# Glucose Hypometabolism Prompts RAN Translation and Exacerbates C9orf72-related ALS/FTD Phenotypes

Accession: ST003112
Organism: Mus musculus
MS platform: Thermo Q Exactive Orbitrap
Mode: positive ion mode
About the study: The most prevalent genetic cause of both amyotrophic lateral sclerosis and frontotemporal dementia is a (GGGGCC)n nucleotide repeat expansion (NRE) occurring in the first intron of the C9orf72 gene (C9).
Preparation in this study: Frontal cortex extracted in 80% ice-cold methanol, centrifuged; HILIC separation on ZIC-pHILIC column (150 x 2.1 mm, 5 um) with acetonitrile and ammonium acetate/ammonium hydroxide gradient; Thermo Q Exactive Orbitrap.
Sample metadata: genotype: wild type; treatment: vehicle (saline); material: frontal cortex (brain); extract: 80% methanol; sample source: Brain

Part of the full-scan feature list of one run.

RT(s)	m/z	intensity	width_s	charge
873	137.983	2.4e4	7	-
873	356.074	2.3e4	8	-
873	113.045	2.3e4	73	-
873	278.086	2.1e4	8	-
873	308.108	2.1e4	29	-
875	262.887	3.4e4	11	-
875	158.912	2.4e4	12	-
877	121.076	3.1e4	119	-
877	308.071	2.1e4	27	-
879	248.076	2.2e4	11	-
880	163.139	3.1e4	19	-
883	295.058	4.0e4	12	-
884	174.123	3.6e4	16	-
887	365.048	2.5e4	9	-
888	325.160	2.6e4	15	-
888	143.126	2.4e4	261	-
889	527.032	7.7e4	12	-
889	133.076	2.2e4	30	-
891	232.164	1.1e5	16	-
891	163.139	3.1e4	37	-
891	246.155	2.3e4	17	-
892	147.117	3.6e4	12	-
893	152.081	4.0e4	360	-
893	136.021	2.5e4	306	-
895	191.076	9.2e4	16	-
895	112.075	4.5e4	358	-
896	84.081	9.6e4	31	-
896	169.094	5.9e4	17	-
896	360.067	3.5e4	14	-
896	136.086	3.2e4	284	-
897	358.199	1.7e5	13	1
897	406.144	6.4e4	20	-
897	200.022	2.8e4	91	-
897	182.031	2.2e4	259	-
898	129.102	1.2e5	22	-
898	212.105	2.1e4	14	-
900	163.127	3.3e4	47	-
900	212.086	2.5e4	16	-
900	147.121	2.5e4	9	-
902	316.050	6.5e4	17	-
902	212.148	4.5e4	82	-
902	163.125	3.7e4	80	-
902	297.056	2.9e4	14	-
902	318.039	2.2e4	17	-
904	306.074	9.0e4	14	-
904	252.971	2.9e4	21	-
904	210.060	2.2e4	21	-
904	275.023	2.1e4	16	-
905	236.997	2.2e5	19	1
905	257.098	3.6e4	51	-
905	258.979	2.7e4	26	-
905	126.074	2.3e4	321	-
906	147.119	3.8e4	21	-
906	235.079	3.3e4	31	-
906	230.989	3.0e4	17	-
911	195.122	1.7e5	82	1
911	229.031	2.3e4	9	-
914	424.100	2.4e5	13	1
914	168.122	1.6e5	199	-
914	446.082	2.5e4	12	-
914	210.169	2.3e4	102	-
914	179.081	2.1e4	260	-
915	234.133	2.6e4	128	-
915	152.099	2.3e4	94	-
917	175.109	1.2e5	21	-
917	175.106	5.6e4	27	-
919	253.179	2.6e4	321	-
919	542.056	2.2e4	13	-
919	149.023	2.2e4	199	-
921	151.096	3.0e5	321	-
921	486.061	1.3e5	14	1
921	74.071	4.5e4	56	-
921	211.096	2.5e4	192	-
922	508.043	3.8e4	13	-
922	163.139	3.5e4	35	-
922	139.122	2.7e4	310	-
923	170.081	4.1e4	358	-
924	260.171	1.0e5	23	-
924	386.205	9.8e4	21	-
924	130.589	7.4e4	13	-
924	122.076	5.0e4	21	-
924	153.102	3.5e4	358	-
924	140.034	2.5e4	118	-
924	117.077	2.3e4	25	-
924	198.123	2.3e4	255	-
926	164.070	2.4e4	324	-
926	253.095	2.1e4	17	-
927	175.112	2.3e5	14	-
927	130.097	1.8e5	30	-
927	640.043	6.3e4	15	-
927	230.230	2.9e4	266	-
928	304.174	4.2e4	358	-
928	131.117	3.5e4	267	-
928	137.107	2.8e4	176	-
928	143.117	2.6e4	321	-
928	157.108	2.6e4	27	-
929	158.092	2.2e5	24	1
929	197.100	1.5e5	22	1
929	219.082	3.9e4	21	-
929	70.065	3.7e4	34	-
929	162.055	2.4e4	316	-
931	175.126	2.4e5	16	-
931	175.129	9.7e4	14	-
931	175.131	3.9e4	27	-
932	322.991	6.8e4	14	-
932	113.090	3.7e4	260	-
933	340.018	3.4e5	13	1
933	391.283	1.2e5	372	-
933	344.973	7.0e4	13	-
933	165.136	3.4e4	305	-
933	177.118	3.2e4	21	-
933	177.125	2.7e4	8	-
933	299.977	2.1e4	53	-
935	172.169	6.5e4	373	-
935	370.981	2.4e4	64	-
940	523.996	1.1e5	28	-
940	184.096	6.1e4	292	-
940	341.002	5.4e4	18	-
941	358.028	3.8e4	18	-
941	140.001	2.5e4	263	-
942	199.107	2.8e4	330	-
944	189.134	1.6e5	21	-
944	214.144	2.4e4	319	-
954	406.144	7.1e4	16	1
954	173.103	2.4e4	56	-
956	220.925	4.5e4	130	-
956	163.127	3.7e4	56	-
960	127.097	3.0e4	76	-
960	119.081	2.2e4	317	-
961	598.066	5.0e4	15	-
962	322.909	3.9e4	129	-
966	116.081	1.5e5	42	-
970	400.886	2.6e4	134	-
977	92.070	3.3e4	181	-
984	242.907	2.4e4	102	-
985	188.175	7.5e4	106	-
985	145.133	3.0e4	330	-
987	204.120	2.6e4	28	-
987	158.164	2.2e4	171	-
991	164.929	9.1e4	110	-
991	234.917	2.7e4	84	-
991	247.096	2.4e4	195	-
991	222.004	2.3e4	119	-
996	104.992	7.8e4	103	-
998	109.076	5.1e4	324	-
999	113.107	4.8e4	309	-
1000	181.162	1.2e5	373	-
1000	106.971	2.6e4	100	-
1002	146.018	3.4e4	98	-
1003	88.075	2.0e5	379	-
1003	146.165	1.3e5	86	-
1004	234.076	3.7e5	100	-
1004	210.956	3.2e4	83	-
1006	185.114	7.8e4	111	-
1006	250.050	6.7e4	80	-
1006	261.120	6.6e4	100	-
1006	168.945	6.2e4	91	-
1009	88.112	5.3e4	331	-
1009	454.867	2.5e4	112	-
1013	186.995	4.2e4	90	-
1014	111.091	2.6e4	321	-
1015	126.055	3.1e5	437	-
1015	257.099	4.8e4	61	-
1017	173.078	3.1e4	71	-
1017	181.096	2.9e4	328	-
1018	144.927	6.1e4	102	-
1018	217.107	2.7e4	54	-
1022	124.039	7.1e4	360	-
1025	102.127	9.3e4	372	-
1025	119.060	3.2e4	333	-
1026	212.148	3.9e4	76	-
1028	187.037	2.5e4	151	-
1029	418.891	3.4e4	86	-
1030	117.065	5.2e4	364	-
1033	322.076	1.5e5	14	1
1033	344.058	7.1e4	14	-
1033	315.970	2.3e4	102	-
1034	226.987	2.3e4	80	-
1037	74.060	2.1e5	373	-
1037	110.060	5.4e4	358	-
1038	203.060	1.4e5	110	-
1038	127.058	2.6e4	322	-
1040	351.936	5.7e4	98	-
1040	185.049	2.9e4	143	-
1040	536.860	2.6e4	58	-
1040	135.101	2.3e4	95	-
1041	216.011	4.6e4	102	-
1041	153.065	4.1e4	45	-
1041	204.123	2.3e4	56	-
1041	145.122	2.2e4	234	-
1042	162.034	8.2e4	110	-
1042	275.977	7.6e4	138	-
1042	293.988	6.4e4	148	-
1042	170.117	2.3e4	314	-
1044	100.075	2.0e5	359	-
1044	128.081	7.9e4	175	-
1044	163.139	3.9e4	124	-
1045	125.107	4.2e4	356	-
1045	239.027	3.7e4	135	-
1047	198.000	8.7e4	124	-
1047	393.296	6.2e4	103	-
1047	193.094	2.9e4	69	-
1047	197.016	2.3e4	53	-
1048	96.044	1.0e5	339	-
1048	405.198	7.9e4	100	-
1048	156.101	3.7e4	364	-
1048	147.055	2.5e4	326	-
1049	204.044	1.1e5	103	-
1049	298.943	6.6e4	108	-
1051	374.902	5.4e4	86	-
1051	258.021	5.3e4	94	-
1051	245.070	4.4e4	99	-
1051	339.970	4.1e4	88	-
1051	153.065	3.9e4	10	-
1051	346.981	3.6e4	150	-
1051	133.076	2.7e4	143	-
1051	307.017	2.3e4	53	-
1052	227.060	3.3e5	139	1
1052	222.000	8.2e4	145	-
1052	264.010	7.1e4	151	-
1052	141.102	2.6e4	324	-
1052	141.090	2.3e4	71	-
1247	158.153	1.7e5	8	-
1247	212.094	1.1e5	8	-
1247	130.159	6.2e4	8	-
1247	170.096	4.6e4	8	-
1247	388.340	4.4e4	8	-
1247	176.961	4.1e4	8	-
1247	262.980	3.7e4	10	-
1247	136.061	3.2e4	8	-
1247	171.148	3.0e4	8	-
1247	234.076	3.0e4	8	-
1247	185.114	2.4e4	8	-
1355	163.132	2.1e5	6	1
1355	148.060	7.7e4	6	-
1355	180.159	6.2e4	6	-
1355	212.094	5.5e4	6	-
1355	186.995	4.0e4	6	-
1355	154.158	3.3e4	6	-
1355	158.153	3.3e4	6	-
1355	148.096	2.3e4	6	-
1373	212.094	7.1e4	10	-
1421	163.132	1.2e5	8	-
1421	147.076	7.1e4	8	-
1421	186.995	3.9e4	8	-
1421	212.094	3.8e4	4	-
1421	148.060	3.8e4	8	-
1516	163.132	1.6e5	8	1
1516	180.159	4.4e4	8	-
1516	158.153	3.1e4	12	-
1516	148.060	2.8e4	12	-
1520	147.076	4.7e4	12	-
1520	186.995	3.9e4	12	-
1520	212.094	3.4e4	12	-
1536	175.118	2.5e4	7	-
1561	212.094	6.8e4	12	-
1561	176.961	2.2e4	12	-
1579	175.118	2.8e4	10	-
1788	123.079	3.0e4	6	-
